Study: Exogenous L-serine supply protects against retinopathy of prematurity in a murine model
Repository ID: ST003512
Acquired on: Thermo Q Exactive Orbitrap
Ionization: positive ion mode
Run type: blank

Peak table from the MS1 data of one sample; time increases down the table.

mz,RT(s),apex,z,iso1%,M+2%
88.471,794,6.9e3,-,-,-
157.281,794,6.9e3,-,-,-
124.112,794,6.1e3,-,-,-
263.967,795,6.5e3,-,-,-
185.990,797,3.7e4,-,-,-
365.104,797,1.3e4,-,-,-
177.957,797,7.8e3,-,-,-
453.083,799,9.7e3,-,-,-
245.076,799,7.6e3,-,-,-
431.101,801,4.5e4,1,11,-
449.076,801,3.4e4,-,-,-
465.050,801,1.5e4,-,-,-
275.934,801,7.5e3,-,-,-
158.912,801,6.0e3,-,-,-
105.954,802,4.5e4,-,-,-
298.051,802,1.1e4,-,-,-
142.938,802,1.1e4,-,-,-
318.967,802,1.1e4,-,-,-
324.146,802,9.2e3,-,-,-
316.894,802,7.0e3,-,-,-
221.897,802,6.2e3,-,-,-
175.082,803,1.7e4,-,-,-
388.341,803,7.1e3,-,-,-
164.920,803,6.8e3,-,-,-
444.031,803,6.7e3,-,-,-
353.935,803,6.1e3,-,-,-
144.950,805,2.9e4,-,-,-
240.989,805,2.4e4,-,-,-
146.948,805,1.3e4,-,-,-
324.845,805,8.2e3,-,-,-
180.903,805,8.1e3,-,-,-
277.088,805,8.1e3,-,-,-
352.116,805,6.4e3,-,-,-
96.995,805,6.2e3,-,-,-
307.027,806,1.1e4,-,-,-
236.927,806,9.4e3,-,-,-
428.035,806,8.5e3,-,-,-
176.091,806,7.3e3,-,-,-
316.978,806,6.4e3,-,-,-
75.056,806,6.2e3,-,-,-
399.346,806,6.1e3,-,-,-
360.857,806,6.0e3,-,-,-
276.920,808,3.3e4,-,-,-
101.060,808,2.9e4,-,-,-
300.891,808,1.5e4,-,-,-
191.110,808,8.2e3,-,-,-
180.894,808,6.8e3,-,-,-
177.960,808,6.2e3,-,-,-
300.956,808,6.1e3,-,-,-
218.983,809,2.4e4,-,-,-
96.011,809,6.7e3,-,-,-
240.000,810,7.1e3,-,-,-
230.049,810,7.0e3,-,-,-
421.102,810,6.8e3,-,-,-
262.906,810,6.8e3,-,-,-
292.894,810,6.7e3,-,-,-
255.938,810,6.6e3,-,-,-
246.079,812,8.8e3,-,-,-
250.037,812,8.6e3,-,-,-
215.175,812,8.3e3,-,-,-
156.149,812,6.7e3,-,-,-
288.202,812,6.1e3,-,-,-
144.951,815,2.3e4,-,-,-
78.368,816,8.6e3,-,-,-
73.077,816,7.6e3,-,-,-
129.054,816,6.1e3,-,-,-
202.976,817,1.8e4,-,-,-
286.113,817,9.7e3,-,-,-
185.116,817,7.7e3,-,-,-
651.114,819,5.4e4,1,24,-
188.037,819,4.9e4,-,-,-
372.123,819,3.0e4,-,-,-
484.115,819,2.7e4,-,-,-
657.121,819,2.0e4,-,-,-
355.073,819,1.7e4,-,-,-
278.572,819,1.1e4,-,-,-
140.010,819,1.1e4,-,-,-
78.368,819,1.1e4,-,-,-
126.055,819,1.0e4,-,-,-
382.074,819,9.1e3,-,-,-
342.016,819,8.3e3,-,-,-
182.165,819,8.3e3,-,-,-
134.014,819,7.9e3,-,-,-
289.161,819,7.9e3,-,-,-
69.903,819,7.5e3,-,-,-
157.281,819,7.4e3,-,-,-
308.080,820,5.0e4,-,-,-
185.070,820,4.5e4,-,-,-
367.138,820,3.6e4,-,-,-
326.055,820,2.9e4,-,-,-
246.155,820,2.8e4,-,-,-
98.060,820,8.5e3,-,-,-
674.071,820,8.0e3,-,-,-
69.903,820,7.9e3,-,-,-
244.190,820,7.7e3,-,-,-
353.882,820,7.3e3,-,-,-
427.104,820,7.0e3,-,-,-
73.065,820,7.0e3,-,-,-
100.660,820,6.9e3,-,-,-
113.054,820,6.8e3,-,-,-
